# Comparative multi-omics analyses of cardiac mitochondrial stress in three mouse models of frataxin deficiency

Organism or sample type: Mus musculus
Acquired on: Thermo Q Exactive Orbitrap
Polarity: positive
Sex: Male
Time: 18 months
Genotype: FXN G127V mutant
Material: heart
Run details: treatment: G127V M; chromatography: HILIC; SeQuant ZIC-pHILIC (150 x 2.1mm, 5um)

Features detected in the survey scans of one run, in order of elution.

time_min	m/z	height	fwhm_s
10.89	122.077	4.8e4	12
10.89	134.071	4.3e4	40
10.89	123.051	4.2e4	7
10.89	401.215	3.8e4	5
10.89	146.045	3.3e4	7
10.91	238.045	3.4e5	9
10.91	148.061	2.3e5	12
10.91	365.106	2.2e5	9
10.91	249.096	1.1e5	7
10.91	246.156	8.5e4	12
10.91	333.169	8.3e4	16
10.91	115.095	7.5e4	410
10.91	199.057	6.5e4	12
10.91	207.078	6.3e4	33
10.91	345.127	5.5e4	6
10.91	301.187	4.8e4	6
10.91	200.008	4.4e4	17
10.91	201.123	4.3e4	43
10.91	294.228	4.1e4	9
10.93	309.165	1.4e5	15
10.93	359.193	9.1e4	12
10.93	227.125	8.9e4	10
10.93	114.062	7.7e4	11
10.93	175.119	6.5e4	17
10.93	150.058	6.0e4	32
10.93	713.067	5.9e4	10
10.93	175.108	5.1e4	20
10.93	140.034	4.8e4	32
10.95	269.115	2.1e5	10
10.95	272.172	1.8e5	11
10.95	198.011	1.5e5	17
10.95	141.066	1.4e5	47
10.95	323.145	1.1e5	13
10.95	290.135	8.2e4	15
10.95	495.068	8.1e4	6
10.95	194.058	7.0e4	9
10.95	262.142	6.4e4	10
10.95	165.114	6.4e4	27
10.95	214.059	6.2e4	6
10.95	241.155	5.8e4	27
10.95	182.093	5.1e4	20
10.95	473.120	4.9e4	9
10.95	245.045	4.5e4	6
10.95	194.102	4.1e4	18
10.95	231.065	3.8e4	10
10.95	163.116	3.5e4	15
10.97	190.107	3.2e5	23
10.97	164.092	2.0e5	12
10.97	88.039	1.9e5	16
10.97	637.136	1.8e5	6
10.97	537.223	1.5e5	15
10.97	688.115	1.5e5	9
10.97	213.051	9.3e4	7
10.97	392.034	8.3e4	7
10.97	315.239	8.0e4	16
10.97	97.027	6.2e4	18
10.97	178.072	5.2e4	13
10.97	187.108	4.9e4	35
10.97	206.048	4.6e4	5
10.97	202.107	4.4e4	7
10.99	115.087	2.6e5	23
10.99	250.093	2.1e5	16
10.99	563.127	1.5e5	7
10.99	70.065	1.1e5	17
10.99	126.066	1.1e5	411
10.99	158.165	8.7e4	24
10.99	491.060	8.2e4	7
10.99	362.102	7.9e4	13
10.99	387.190	7.0e4	13
10.99	142.050	6.7e4	28
10.99	475.084	6.7e4	7
10.99	164.074	6.0e4	18
10.99	157.134	5.8e4	22
10.99	295.114	5.3e4	6
10.99	469.071	5.1e4	17
10.99	128.082	4.6e4	15
10.99	140.071	4.6e4	24
10.99	359.156	4.3e4	10
10.99	311.124	4.1e4	10
10.99	331.129	3.4e4	8
11.01	717.116	2.5e5	16
11.01	351.199	2.2e5	11
11.01	114.055	1.8e5	26
11.01	160.074	1.2e5	11
11.01	130.098	1.0e5	15
11.01	541.148	9.5e4	13
11.01	158.093	9.0e4	15
11.01	298.097	8.0e4	17
11.01	145.097	6.6e4	27
11.01	733.081	5.4e4	15
11.01	112.076	5.3e4	29
11.01	545.148	4.2e4	12
11.01	248.135	3.4e4	6
11.04	275.124	3.2e5	13
11.04	252.108	1.5e5	27
11.04	133.097	1.3e5	16
11.04	333.570	8.4e4	10
11.04	188.092	4.5e4	12
11.04	319.114	3.9e4	6
11.04	191.082	3.6e4	10
11.06	348.036	1.1e5	13
11.06	283.042	8.9e4	11
11.06	427.044	7.4e4	15
11.06	160.061	5.3e4	11
11.06	262.103	4.3e4	5
11.08	176.112	2.7e5	17
11.08	120.066	2.5e5	68
11.08	184.061	1.2e5	17
11.08	202.071	6.0e4	11
11.08	77.234	5.0e4	13
11.08	74.125	4.1e4	8
11.08	698.141	3.6e4	11
11.10	220.082	2.9e5	18
11.10	238.092	2.3e5	18
11.10	74.013	1.9e5	16
11.10	523.166	1.8e5	13
11.10	87.016	1.6e5	16
11.10	176.114	1.0e5	10
11.10	204.087	9.7e4	17
11.10	137.059	8.2e4	35
11.10	74.012	8.0e4	13
11.12	97.028	1.9e5	15
11.12	77.236	1.3e5	13
11.12	359.169	7.0e4	12
11.12	252.054	6.8e4	12
11.12	684.203	5.7e4	30
11.12	205.082	4.0e4	13
11.12	239.128	3.7e4	24
11.12	77.347	2.4e4	7
11.14	348.042	3.0e5	13
11.14	348.105	9.5e4	13
11.14	140.011	7.8e4	13
11.14	411.066	5.9e4	13
11.14	430.061	5.3e4	17
11.14	207.124	4.2e4	18
11.16	185.071	2.6e5	13
11.16	457.169	1.3e5	21
11.16	98.984	9.4e4	10
11.16	248.170	8.4e4	178
11.16	718.117	6.3e4	15
11.16	180.066	4.4e4	33
11.16	463.170	4.4e4	7
11.18	148.080	2.9e5	12
11.18	471.141	1.1e5	10
11.18	982.201	9.5e4	10
11.18	348.112	5.6e4	11
11.18	610.184	5.1e4	21
11.18	591.103	4.9e4	12
11.18	264.048	4.4e4	11
11.18	126.091	3.3e4	24
11.20	125.000	2.1e5	13
11.20	360.150	1.5e5	34
11.20	166.026	1.5e5	13
11.20	878.200	1.2e5	10
11.20	305.102	1.1e5	15
11.20	76.020	7.0e4	12
11.20	261.139	5.8e4	12
11.20	482.198	5.5e4	12
11.20	305.170	4.1e4	12
11.22	483.187	7.5e4	10
11.22	553.119	5.1e4	16
11.24	206.055	2.7e5	26
11.24	395.161	8.9e4	13
11.24	287.037	6.2e4	12
11.24	693.101	5.1e4	15
11.24	174.076	4.5e4	24
11.24	351.059	4.1e4	9
11.24	156.138	4.0e4	21
11.26	233.059	2.9e5	18
11.26	351.187	1.8e5	18
11.26	428.179	1.5e5	11
11.26	219.098	1.3e5	13
11.26	942.221	3.8e4	6
11.26	197.092	3.0e4	9
11.28	595.159	3.2e5	11
11.28	962.239	8.5e4	9
11.28	289.162	6.0e4	17
11.28	358.073	5.8e4	13
11.28	973.215	4.6e4	9
11.28	124.024	3.6e4	74
11.28	72.793	2.8e4	6
11.30	513.140	1.3e5	13
11.30	291.065	1.2e5	15
11.30	77.021	1.1e5	16
11.30	162.022	9.8e4	18
11.30	76.021	9.7e4	11
11.30	366.144	9.4e4	7
11.30	218.114	8.7e4	16
11.30	251.185	6.2e4	15
11.30	114.062	5.8e4	9
11.30	678.139	5.6e4	17
11.30	84.057	5.2e4	29
11.30	323.102	4.8e4	15
11.30	336.140	4.5e4	9
11.30	263.055	4.4e4	13
11.30	156.042	3.6e4	10
11.30	210.113	3.5e4	22
11.30	401.110	3.3e4	11
11.30	75.055	3.1e4	7
11.32	308.115	1.4e5	10
11.32	387.064	7.3e4	11
11.32	142.032	6.0e4	9
11.32	456.201	2.6e4	10
11.34	166.055	4.3e4	21
11.34	922.258	4.3e4	6
11.34	420.332	4.1e4	10
11.34	156.102	3.4e4	7
11.34	144.048	2.5e4	10
11.36	677.137	2.3e5	15
11.36	653.122	9.7e4	9
11.36	283.042	8.5e4	12
11.36	633.192	7.8e4	11
11.36	76.076	6.5e4	49
11.36	333.169	5.4e4	9
11.36	111.092	5.0e4	382
11.36	122.086	4.1e4	13
11.36	163.087	3.1e4	23
11.36	120.081	2.7e4	11
11.38	290.087	2.6e5	13
11.38	519.179	2.3e5	16
11.38	306.076	8.3e4	29
11.38	164.143	6.5e4	7
11.38	340.081	5.4e4	22
11.38	984.218	4.8e4	7
11.38	373.322	4.0e4	251
11.38	294.228	4.0e4	388
11.38	541.161	3.8e4	7
11.38	345.141	3.6e4	15
11.38	177.033	3.0e4	7
11.38	203.223	3.0e4	10
11.40	227.061	9.0e4	85
11.40	659.139	7.4e4	10
11.40	357.123	5.4e4	16
11.40	222.080	5.2e4	7
11.40	322.070	5.1e4	18
11.40	515.073	5.0e4	9
11.40	164.067	4.4e4	41
11.40	435.161	3.6e4	16
11.40	147.084	3.4e4	12
11.42	270.101	3.0e5	11
11.42	493.092	2.3e5	10
11.42	172.072	1.4e5	13
11.42	245.075	1.1e5	13
11.42	99.055	1.0e5	417
11.42	128.143	8.4e4	412
11.42	699.118	7.1e4	10
11.42	219.109	6.8e4	12
11.42	110.071	6.8e4	36
11.42	232.129	4.8e4	9
11.42	145.134	4.2e4	86
11.42	223.092	3.6e4	15
11.44	348.089	2.8e5	9
11.44	352.055	2.6e5	11
11.44	473.162	2.3e5	9
11.44	130.045	1.8e5	13
11.44	477.114	1.4e5	12
11.44	249.108	1.3e5	12
11.44	182.032	1.2e5	80
11.44	152.038	1.1e5	13
11.44	490.177	9.1e4	9
11.44	159.157	8.8e4	27
11.44	158.165	8.3e4	16
11.44	342.140	6.7e4	16
11.44	165.066	6.0e4	25
11.44	178.123	4.2e4	21
11.44	234.145	4.0e4	10
11.44	167.093	3.6e4	18
11.46	124.087	3.2e5	388
11.46	131.034	2.9e5	13
11.46	365.105	2.7e5	11
11.46	172.061	1.6e5	15
11.46	215.223	1.1e5	26
11.46	471.182	9.2e4	10
11.46	334.064	6.9e4	11
11.46	292.083	6.6e4	8
11.46	594.400	6.2e4	8
11.46	617.141	5.5e4	12
11.46	138.091	5.2e4	11
11.48	198.043	3.0e5	15
11.48	688.115	1.2e5	10
11.48	166.052	1.1e5	40
11.48	131.047	1.0e5	15
11.48	97.076	7.8e4	415
11.48	112.039	7.0e4	376
11.48	175.119	5.8e4	37
11.48	345.084	5.1e4	12
11.48	294.129	5.0e4	11
11.48	155.045	4.9e4	13
11.48	133.074	4.1e4	139
11.50	189.087	2.1e5	10
11.50	345.096	1.8e5	8
11.50	317.095	1.4e5	12
11.50	227.034	1.2e5	17
11.50	529.174	1.0e5	10
11.50	392.034	9.9e4	15
11.50	127.087	9.8e4	379
11.50	180.087	9.2e4	20
11.50	157.134	8.5e4	30
11.50	730.237	7.0e4	13
11.50	337.080	6.4e4	8
11.50	319.072	6.2e4	7
11.50	85.028	5.8e4	11
11.50	241.227	5.7e4	42
11.50	206.049	5.7e4	10
11.50	450.172	5.6e4	7
11.50	148.499	5.2e4	15
11.50	187.019	4.5e4	13
11.50	318.130	2.4e4	16
11.52	339.065	2.1e5	12
11.52	323.181	2.1e5	16
11.52	306.093	1.9e5	12
11.52	332.095	1.7e5	7
11.52	282.118	1.4e5	13
11.52	466.125	1.4e5	11
11.52	425.045	1.4e5	23
11.52	268.060	1.3e5	17
11.52	100.112	9.4e4	428
11.52	130.044	8.7e4	12
11.52	304.100	8.0e4	12
11.52	279.094	7.5e4	18
11.52	252.083	7.3e4	15
11.52	657.119	7.1e4	8
11.52	233.051	6.6e4	7
11.52	539.088	6.4e4	11
11.52	180.045	6.1e4	41
11.52	149.023	5.3e4	95
11.52	154.061	5.3e4	4
11.52	759.221	5.3e4	17
11.52	126.092	4.6e4	10
11.52	191.082	4.5e4	21
11.54	170.043	3.1e5	13
11.54	332.039	1.7e5	12
11.54	208.064	1.5e5	12
11.54	652.230	1.4e5	12
11.54	335.064	1.4e5	13
11.54	168.032	1.3e5	10
11.54	355.042	1.1e5	12
11.54	361.059	1.1e5	11
11.54	464.136	1.1e5	11
11.54	220.025	1.0e5	11
11.54	488.107	7.5e4	11
11.54	613.178	7.3e4	10
11.54	226.038	7.0e4	10
11.54	252.054	5.8e4	11
11.54	225.196	4.9e4	6
11.54	156.102	4.9e4	65
11.54	206.114	4.9e4	12
11.54	259.191	4.5e4	22
11.54	457.097	4.3e4	7
11.54	173.129	4.0e4	36
11.54	686.201	2.5e4	7
11.56	148.040	1.8e5	12
11.56	359.148	1.1e5	17
11.56	148.045	1.1e5	12
11.56	339.077	1.0e5	12
11.56	148.082	9.9e4	12
11.56	130.057	8.0e4	12
11.56	502.096	7.5e4	13
11.56	185.092	7.4e4	18
11.56	230.051	7.2e4	16
11.56	172.116	6.4e4	265
11.56	473.075	6.0e4	7
11.56	160.097	5.9e4	143
11.56	165.102	5.9e4	18
11.56	215.158	5.8e4	360
11.56	177.066	5.4e4	173
11.56	133.105	5.2e4	374
11.56	213.094	3.7e4	16
11.58	285.119	1.2e5	20
11.58	274.103	9.1e4	12
11.58	306.130	5.9e4	9
11.58	637.232	5.8e4	17
11.58	172.170	4.9e4	182
11.58	118.065	4.1e4	45
11.58	776.181	4.1e4	10
11.58	610.185	3.9e4	85
11.58	125.090	3.7e4	15
11.60	274.069	2.5e5	12
11.60	261.156	1.1e5	16
11.60	186.034	9.1e4	83
11.60	296.051	7.4e4	15
11.60	213.160	7.3e4	379
11.60	536.166	5.2e4	92
11.60	276.051	4.9e4	9
11.60	401.123	4.7e4	7
11.60	201.124	4.6e4	39
11.60	410.177	4.6e4	12
11.62	259.151	2.6e5	15
11.62	144.066	2.4e5	16
11.62	790.105	1.2e5	16
11.62	288.119	8.5e4	12
11.62	139.018	6.9e4	41
11.62	114.070	5.3e4	40
11.62	114.062	4.8e4	69
11.62	181.097	4.1e4	31
11.62	141.102	3.7e4	373
11.62	144.048	3.7e4	26
11.62	294.088	3.6e4	16
11.62	212.085	3.5e4	15
11.62	163.075	3.4e4	14
